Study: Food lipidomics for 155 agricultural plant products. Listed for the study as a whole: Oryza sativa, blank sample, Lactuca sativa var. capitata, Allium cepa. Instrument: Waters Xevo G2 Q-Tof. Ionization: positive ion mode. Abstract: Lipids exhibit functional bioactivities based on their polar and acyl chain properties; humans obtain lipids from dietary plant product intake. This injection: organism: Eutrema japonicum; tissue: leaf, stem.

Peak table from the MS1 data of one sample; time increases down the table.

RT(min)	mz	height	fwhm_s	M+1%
10.21	813.796	4.4e2	3	-
10.21	129.104	4.1e2	4	-
10.21	689.497	4.0e2	3	-
10.21	710.447	3.8e2	6	-
10.21	338.344	3.5e2	3	-
10.21	301.211	3.0e2	2	-
10.22	840.774	4.6e2	2	-
10.22	782.569	2.8e2	2	-
10.23	170.130	1.2e3	8	-
10.23	207.157	3.8e2	3	-
10.23	715.425	3.3e2	2	-
10.23	798.750	3.0e2	2	-
10.23	715.497	3.0e2	3	-
10.24	190.963	7.9e2	1	-
10.24	693.442	4.7e2	4	-
10.24	125.112	3.5e2	2	-
10.24	114.090	3.1e2	5	-
10.24	716.726	2.9e2	2	-
10.24	128.107	6.2e2	2	-
10.24	908.849	6.1e2	2	-
10.25	714.504	8.5e2	3	-
10.25	149.023	7.7e2	8	-
10.25	536.422	3.5e2	3	-
10.25	688.498	8.5e2	3	37
10.25	167.035	5.7e2	3	-
10.25	301.209	5.4e2	2	-
10.25	392.289	3.0e2	2	-
10.26	139.127	4.2e2	3	-
10.26	960.889	3.4e2	3	-
10.26	688.478	9.3e2	2	-
10.26	715.516	4.5e2	2	-
10.27	872.567	3.4e2	3	-
10.27	151.123	4.2e2	2	-
10.28	710.476	9.1e2	6	-
10.28	695.455	5.7e2	2	-
10.28	1010.907	3.1e2	3	-
10.28	156.137	2.9e2	3	-
10.29	716.498	3.3e2	1	-
10.29	778.536	2.9e2	5	-
10.29	301.216	2.9e2	2	-
10.31	688.488	7.7e2	2	-
10.31	125.108	4.9e2	3	-
10.31	149.926	5.1e2	2	-
10.32	151.096	3.6e2	2	-
10.32	689.485	3.7e2	5	-
10.33	183.149	5.6e2	5	-
10.33	279.158	4.6e2	2	-
10.33	671.460	2.8e2	2	-
10.33	171.149	5.7e2	5	-
10.33	714.492	5.5e2	5	46
10.33	871.561	5.4e2	3	-
10.34	712.488	4.1e2	8	-
10.34	149.025	1.2e3	3	-
10.34	149.935	6.0e2	7	-
10.34	427.392	5.2e2	2	-
10.35	710.473	7.1e2	2	-
10.35	171.132	4.7e2	1	-
10.35	128.107	4.4e2	3	-
10.35	998.880	3.9e2	3	-
10.36	1027.929	5.2e2	2	-
10.36	780.536	4.2e2	2	-
10.36	710.458	7.1e2	2	-
10.36	428.381	3.2e2	1	-
10.37	784.751	4.7e2	2	-
10.37	170.132	8.1e2	2	-
10.37	125.109	4.8e2	3	-
10.37	142.128	3.4e2	2	-
10.37	935.893	3.3e2	3	-
10.38	688.489	8.2e2	4	-
10.38	139.123	4.7e2	4	-
10.38	167.038	3.7e2	2	-
10.38	715.498	3.3e2	2	-
10.38	195.125	2.9e2	3	-
10.38	695.472	3.3e2	2	-
10.38	922.843	3.0e2	1	-
10.38	190.959	9.3e2	13	-
10.38	165.138	4.6e2	2	-
10.38	327.079	2.8e2	2	-
10.39	128.110	4.5e2	2	-
10.40	714.501	1.2e3	4	-
10.40	710.492	3.2e2	3	-
10.40	301.218	3.9e2	2	-
10.40	712.492	2.8e2	2	-
10.41	151.122	3.7e2	5	-
10.41	392.288	4.9e2	2	-
10.41	149.931	7.9e2	6	-
10.41	111.094	5.0e2	2	-
10.42	922.861	3.2e2	2	-
10.42	689.485	2.8e2	3	-
10.42	715.503	4.4e2	3	-
10.42	712.481	4.1e2	3	-
10.42	157.131	3.8e2	1	-
10.44	170.130	9.6e2	8	-
10.44	714.514	4.0e2	6	-
10.44	392.287	3.8e2	1	-
10.44	302.218	3.0e2	2	-
10.44	207.159	2.9e2	3	-
10.45	171.149	3.9e2	3	-
10.45	147.933	1.1e3	7	-
10.45	688.481	9.6e2	4	-
